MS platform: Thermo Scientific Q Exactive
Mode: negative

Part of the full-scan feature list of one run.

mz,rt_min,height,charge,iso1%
192.078,2.28,1.6e5,-,-
650.278,2.28,1.2e5,-,-
232.024,2.29,2.4e5,-,-
307.158,2.29,1.4e5,-,-
316.632,2.30,2.3e5,2,41
148.062,2.30,1.9e5,-,-
118.918,2.30,1.3e5,-,-
372.184,2.30,1.3e5,-,-
79.956,2.30,1.2e5,-,-
101.061,2.30,7.3e5,-,-
275.593,2.30,6.9e5,2,30
309.280,2.30,3.9e5,-,-
263.013,2.30,3.3e5,1,21
169.087,2.30,2.7e5,-,-
96.960,2.31,3.4e5,-,-
168.066,2.31,3.2e5,-,-
297.280,2.31,1.7e5,-,-
386.200,2.31,1.3e5,-,-
399.221,2.31,1.2e5,-,-
115.004,2.31,1.6e5,-,-
91.030,2.31,1.5e5,-,-
145.077,2.31,1.5e5,-,-
379.251,2.31,1.3e5,-,-
343.285,2.32,8.7e5,1,23
269.139,2.32,7.4e5,1,16
315.233,2.32,3.0e5,1,24
270.252,2.32,2.4e5,-,-
255.360,2.32,5.6e5,-,-
477.196,2.32,2.1e5,-,-
150.056,2.32,1.9e5,-,-
295.263,2.32,1.9e5,-,-
80.965,2.32,1.5e5,-,-
263.130,2.32,1.4e5,-,-
95.952,2.32,1.4e5,-,-
274.586,2.32,1.3e5,-,-
327.057,2.32,1.2e5,-,-
285.596,2.33,4.5e5,2,45
191.180,2.33,2.2e5,-,-
348.177,2.33,2.0e5,-,-
342.273,2.33,1.7e5,-,-
339.927,2.33,1.2e5,-,-
179.038,2.33,8.2e5,-,-
303.406,2.33,1.5e5,-,-
225.113,2.33,1.4e5,-,-
559.472,2.33,1.3e5,-,-
375.220,2.33,1.2e5,-,-
339.254,2.34,2.8e5,-,-
138.056,2.34,1.5e5,-,-
535.472,2.34,1.5e5,-,-
246.982,2.34,1.3e5,-,-
341.269,2.34,6.9e5,-,-
189.165,2.34,3.1e5,-,-
451.151,2.34,2.8e5,1,47
539.503,2.34,2.3e5,-,-
235.953,2.34,2.3e5,-,-
256.366,2.34,2.0e5,-,-
265.147,2.34,1.6e5,-,-
370.169,2.34,1.6e5,-,-
576.230,2.34,1.3e5,-,-
480.278,2.35,6.0e5,-,-
256.106,2.35,2.2e5,-,-
199.097,2.35,1.9e5,-,-
112.972,2.35,1.8e5,-,-
487.343,2.35,1.7e5,-,-
315.624,2.35,1.6e5,-,-
265.217,2.35,1.3e5,-,-
271.145,2.35,1.3e5,-,-
182.046,2.35,8.0e5,-,-
515.304,2.35,5.5e5,1,33
301.237,2.35,3.4e5,1,22
249.185,2.35,2.2e5,-,-
569.278,2.35,1.6e5,-,-
247.170,2.35,1.3e5,-,-
267.232,2.36,5.0e5,-,-
511.472,2.36,4.4e5,1,35
242.220,2.36,2.6e5,-,-
294.984,2.36,2.0e5,-,-
239.201,2.36,1.8e5,-,-
337.236,2.36,1.4e5,-,-
275.201,2.36,2.4e5,-,-
286.184,2.36,2.0e5,-,-
481.281,2.36,1.8e5,-,-
351.221,2.37,5.2e5,-,-
281.141,2.37,2.1e5,-,-
146.966,2.37,8.7e5,-,-
287.105,2.37,7.6e5,-,-
289.623,2.37,6.1e5,-,-
109.041,2.37,4.3e5,-,-
105.046,2.37,3.7e5,-,-
199.592,2.37,2.8e5,-,-
143.071,2.37,2.5e5,-,-
249.150,2.37,2.5e5,-,-
82.030,2.37,2.5e5,-,-
107.036,2.37,2.1e5,-,-
91.030,2.37,1.8e5,-,-
132.057,2.37,1.7e5,-,-
111.020,2.37,1.5e5,-,-
251.201,2.38,4.1e5,1,20
357.150,2.38,2.0e5,-,-
328.664,2.38,1.6e5,-,-
341.133,2.38,1.5e5,-,-
124.984,2.38,1.4e5,-,-
236.002,2.38,1.4e5,-,-
255.360,2.38,5.1e5,-,-
272.168,2.38,2.0e5,-,-
313.238,2.38,1.9e5,-,-
254.623,2.38,1.7e5,-,-
343.227,2.39,2.9e5,-,-
327.959,2.39,1.7e5,-,-
328.162,2.40,3.9e5,-,-
399.187,2.40,3.2e5,-,-
237.186,2.40,2.6e5,-,-
275.045,2.40,1.3e5,-,-
287.222,2.40,1.3e5,-,-
125.036,2.40,1.2e5,-,-
223.170,2.40,6.3e5,-,-
385.172,2.40,6.2e5,-,-
225.186,2.40,2.7e5,-,-
298.246,2.40,2.6e5,-,-
578.246,2.40,2.4e5,1,39
595.272,2.40,2.4e5,-,-
196.370,2.40,2.1e5,-,-
301.609,2.40,1.8e5,-,-
163.040,2.40,1.7e5,-,-
493.191,2.40,1.4e5,-,-
192.584,2.41,5.1e5,2,14
200.088,2.41,1.6e5,-,-
193.080,2.41,2.8e5,2,22
186.072,2.41,2.2e5,-,-
213.186,2.42,8.7e5,1,17
258.153,2.42,8.0e5,1,13
302.617,2.42,1.9e5,-,-
341.170,2.42,6.4e5,2,37
697.290,2.42,5.1e5,1,43
545.315,2.42,4.1e5,1,31
239.165,2.42,2.3e5,-,-
149.024,2.42,2.3e5,-,-
294.178,2.42,2.2e5,-,-
489.159,2.42,1.6e5,-,-
247.544,2.42,1.2e5,-,-
371.156,2.43,5.1e5,-,-
149.133,2.43,4.5e5,-,-
291.124,2.43,4.2e5,1,15
401.200,2.43,2.0e5,-,-
356.172,2.43,1.8e5,-,-
315.196,2.44,3.6e5,-,-
323.622,2.45,5.4e5,2,38
197.154,2.45,3.3e5,-,-
372.159,2.45,1.3e5,-,-
225.056,2.46,1.3e5,-,-
357.140,2.46,3.5e5,-,-
283.987,2.46,2.2e5,-,-
221.082,2.46,1.7e5,-,-
329.170,2.46,1.5e5,2,60
293.139,2.46,1.5e5,-,-
179.065,2.46,1.5e5,-,-
305.023,2.46,1.4e5,-,-
409.203,2.46,1.3e5,-,-
188.951,2.47,2.8e5,-,-
190.948,2.47,1.9e5,-,-
313.181,2.47,1.4e5,-,-
215.165,2.47,1.3e5,-,-
183.139,2.47,1.3e5,-,-
299.075,2.47,1.2e5,-,-
185.154,2.48,9.4e5,1,11
357.101,2.48,5.8e5,1,20
250.145,2.48,4.8e5,-,-
167.038,2.48,2.0e5,-,-
240.106,2.49,8.1e5,1,15
166.040,2.49,2.6e5,-,-
299.259,2.49,7.1e5,1,20
230.122,2.49,4.5e5,-,-
327.154,2.49,4.2e5,2,32
257.176,2.49,3.9e5,-,-
531.299,2.49,3.4e5,1,35
149.009,2.49,3.1e5,-,-
334.162,2.49,1.8e5,-,-
387.239,2.49,1.3e5,-,-
207.166,2.49,1.3e5,-,-
340.162,2.49,1.2e5,-,-
178.569,2.50,2.1e5,-,-
417.195,2.50,1.9e5,-,-
309.174,2.50,1.6e5,-,-
543.263,2.50,1.6e5,-,-
123.989,2.50,1.2e5,-,-
335.152,2.50,3.3e5,2,42
461.249,2.50,1.3e5,-,-
101.981,2.51,1.5e5,-,-
297.614,2.51,4.4e5,2,45
261.149,2.51,1.9e5,-,-
219.175,2.52,4.1e5,-,-
434.006,2.52,2.2e5,-,-
265.181,2.53,9.2e5,1,19
407.187,2.53,3.4e5,1,24
263.130,2.53,3.3e5,-,-
169.123,2.53,3.0e5,-,-
295.228,2.53,2.6e5,-,-
88.004,2.53,2.5e5,-,-
274.048,2.53,1.6e5,-,-
402.020,2.53,3.9e5,-,-
